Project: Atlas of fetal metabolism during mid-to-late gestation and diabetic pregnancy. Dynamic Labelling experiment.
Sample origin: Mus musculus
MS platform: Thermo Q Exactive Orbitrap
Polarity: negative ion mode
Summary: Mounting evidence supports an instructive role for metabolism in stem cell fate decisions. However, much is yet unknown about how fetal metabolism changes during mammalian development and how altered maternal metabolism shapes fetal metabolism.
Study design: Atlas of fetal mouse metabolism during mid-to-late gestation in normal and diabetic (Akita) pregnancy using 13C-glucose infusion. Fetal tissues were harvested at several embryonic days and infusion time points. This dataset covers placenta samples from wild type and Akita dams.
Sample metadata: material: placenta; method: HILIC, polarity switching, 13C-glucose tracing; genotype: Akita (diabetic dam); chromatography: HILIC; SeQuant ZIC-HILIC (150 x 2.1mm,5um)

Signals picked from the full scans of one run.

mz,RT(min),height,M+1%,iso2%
381.2014,23.03,9.9e4,-,-
173.9559,23.03,9.8e4,-,-
232.9356,23.03,9.1e4,-,-
207.1376,23.03,8.7e4,-,-
260.1280,23.03,8.2e4,-,-
272.0176,23.03,7.7e4,-,-
98.9504,23.03,7.7e4,-,-
253.1434,23.03,7.6e4,-,-
116.9607,23.03,7.3e4,-,-
94.9817,23.03,6.9e4,-,-
434.8526,23.03,6.4e4,-,-
174.9532,23.03,5.8e4,-,-
155.9453,23.03,5.1e4,-,-
216.9328,23.03,5.1e4,-,-
156.9426,23.03,4.7e4,-,-
111.9358,23.03,4.7e4,-,-
540.8172,23.03,4.4e4,-,-
308.9715,23.03,4.1e4,-,-
126.9034,23.03,3.6e4,-,-
474.8454,23.03,2.6e4,-,-
403.1832,23.03,2.4e4,-,-
224.9145,23.03,2.3e4,-,-
170.1170,23.08,2.0e5,12,-
226.1798,23.08,1.7e5,-,-
114.9347,23.08,1.4e5,-,-
331.2660,23.08,1.4e5,-,-
220.1454,23.08,1.3e5,-,-
133.0643,23.08,9.8e4,-,-
139.9365,23.08,8.4e4,-,-
186.1119,23.08,8.0e4,-,-
116.9328,23.08,5.5e4,-,-
235.1692,23.08,5.4e4,-,-
236.1643,23.08,4.4e4,-,-
306.9711,23.08,3.5e4,-,-
123.9004,23.08,1.6e4,-,-
167.1174,23.08,1.4e4,-,-
191.1062,23.08,1.4e4,-,-
235.1801,23.14,1.5e5,-,-
200.9559,23.14,1.2e5,-,-
254.2478,23.14,7.5e4,-,-
